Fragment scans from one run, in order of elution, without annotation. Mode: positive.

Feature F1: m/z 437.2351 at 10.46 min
|m/z|intensité|
|:-:|:-:|
|166.851|6|
|184.891|16|
|189.013|7|
|203.123|7|
|222.027|7|
|252.885|7|
|320.866|13|
|324.134|8|
|369.170|7|
|389.205|7|
|395.738|7|
|405.758|7|
|434.286|7|
|437.235|100|

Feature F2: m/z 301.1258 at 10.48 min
|m/z|intensité|
|:-:|:-:|
|149.073|9|
|165.164|8|
|189.162|8|
|207.181|11|
|219.998|8|
|231.085|8|
|232.895|8|
|240.902|7|
|283.171|18|
|296.291|8|
|297.245|7|
|299.152|7|
|299.216|13|
|301.126|100|

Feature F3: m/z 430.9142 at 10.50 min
|m/z|intensité|
|:-:|:-:|
|129.073|7|
|158.964|28|
|226.952|100|
|227.952|12|
|228.964|8|
|285.800|7|
|311.296|8|
|320.878|7|
|407.396|7|
|415.244|9|
|428.281|13|
|428.732|7|
|429.288|17|
|429.320|45|

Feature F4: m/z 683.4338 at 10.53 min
|m/z|intensité|
|:-:|:-:|
|158.970|11|
|226.946|12|
|503.243|21|
|549.292|14|
|593.275|45|
|594.283|38|
|614.363|19|
|619.422|15|
|635.286|18|
|636.298|13|
|680.620|18|
|681.329|83|
|681.395|14|
|683.431|100|

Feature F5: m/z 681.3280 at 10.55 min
|m/z|intensité|
|:-:|:-:|
|479.243|10|
|481.250|10|
|491.202|11|
|503.244|26|
|504.245|11|
|534.217|10|
|549.286|29|
|550.288|21|
|593.271|80|
|594.277|40|
|621.303|16|
|678.442|10|
|678.491|23|
|681.330|100|

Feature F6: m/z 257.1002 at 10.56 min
|m/z|intensité|
|:-:|:-:|
|107.966|7|
|173.105|7|
|184.883|7|
|235.899|9|
|255.118|10|
|255.162|10|
|255.191|8|
|255.229|8|
|257.101|100|

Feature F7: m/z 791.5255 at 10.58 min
|m/z|intensité|
|:-:|:-:|
|189.148|5|
|226.954|11|
|257.252|6|
|265.719|5|
|402.765|5|
|430.917|7|
|441.301|6|
|442.292|7|
|497.306|32|
|498.316|8|
|535.283|7|
|727.475|7|
|787.445|7|
|791.527|100|

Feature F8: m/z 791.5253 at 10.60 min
|m/z|intensité|
|:-:|:-:|
|226.950|23|
|297.279|9|
|317.208|29|
|318.210|11|
|337.141|8|
|435.797|9|
|441.302|14|
|497.306|19|
|535.284|9|
|591.485|10|
|720.615|11|
|723.648|9|
|727.448|14|
|791.527|100|

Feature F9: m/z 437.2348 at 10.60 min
|m/z|intensité|
|:-:|:-:|
|135.130|7|
|156.991|6|
|184.888|11|
|189.085|6|
|200.131|8|
|214.075|6|
|216.015|6|
|252.882|6|
|300.971|6|
|303.828|7|
|321.856|6|
|406.705|7|
|419.443|6|
|437.236|100|

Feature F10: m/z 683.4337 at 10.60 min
|m/z|intensité|
|:-:|:-:|
|226.950|13|
|251.090|17|
|299.111|11|
|449.979|21|
|503.248|31|
|504.245|14|
|549.286|19|
|593.279|39|
|594.273|34|
|609.235|10|
|681.324|71|
|681.381|14|
|681.423|13|
|683.432|100|

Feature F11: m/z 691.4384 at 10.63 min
|m/z|intensité|
|:-:|:-:|
|205.086|12|
|226.948|16|
|233.081|13|
|251.090|39|
|269.101|13|
|272.081|12|
|325.167|14|
|352.896|12|
|430.904|11|
|519.285|25|
|579.304|15|
|631.413|16|
|689.466|20|
|691.441|100|

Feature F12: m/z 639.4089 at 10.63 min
|m/z|intensité|
|:-:|:-:|
|103.032|6|
|249.997|6|
|252.904|6|
|283.266|13|
|298.905|6|
|300.966|6|
|311.294|8|
|336.987|7|
|382.127|6|
|501.300|6|
|553.316|7|
|569.311|9|
|636.433|7|
|639.406|100|

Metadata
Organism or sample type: Cyanobacteria
Mass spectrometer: maXis
Preparation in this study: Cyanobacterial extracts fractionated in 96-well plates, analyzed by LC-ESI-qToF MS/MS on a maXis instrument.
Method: LC-ESI-qToF MS/MS, maXis
Study: Cyanobacteria
